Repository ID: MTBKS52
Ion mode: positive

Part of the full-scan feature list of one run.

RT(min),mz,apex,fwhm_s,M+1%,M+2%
0.77,1116.469,9.9e1,3,-,-
0.77,1200.449,9.7e1,3,-,-
0.77,190.910,9.1e1,3,-,-
0.78,442.790,2.7e2,3,-,-
0.78,794.602,2.1e2,3,-,-
0.78,1132.452,1.4e2,3,-,-
0.78,694.675,1.3e2,3,-,-
0.79,290.840,3.1e3,3,-,-
0.79,206.876,1.8e3,4,-,-
0.79,542.722,1.4e3,4,-,-
0.79,292.843,1.2e3,3,-,-
0.79,458.763,1.1e3,4,-,-
0.79,122.920,1.0e3,3,-,-
0.79,544.720,7.9e2,5,-,-
0.79,460.762,6.1e2,3,-,-
0.79,274.872,2.4e2,3,-,-
0.79,710.648,2.4e2,4,-,-
0.79,124.922,2.3e2,4,-,-
0.79,548.688,2.3e2,2,-,-
0.79,626.686,2.3e2,3,-,-
0.79,718.602,2.3e2,3,-,-
0.79,374.805,2.2e2,3,-,-
0.79,464.722,2.1e2,2,-,-
0.79,546.723,2.1e2,5,-,-
0.79,884.529,1.6e2,2,-,-
0.79,796.606,1.6e2,3,-,-
0.79,1046.489,1.6e2,3,-,-
0.79,964.527,1.6e2,3,-,-
0.79,700.629,1.3e2,3,-,-
0.79,778.634,1.3e2,4,-,-
0.79,1054.452,1.2e2,3,-,-
0.79,376.804,1.1e2,3,-,-
0.79,1222.371,1.0e2,3,-,-
0.79,207.889,9.8e1,3,-,-
0.79,1032.499,9.1e1,3,-,-
0.79,966.513,8.7e1,2,-,-
0.79,1206.391,8.7e1,2,-,-
0.79,1042.471,8.1e1,2,-,-
0.79,1204.401,7.9e1,2,-,-
0.79,612.709,7.4e1,3,-,-
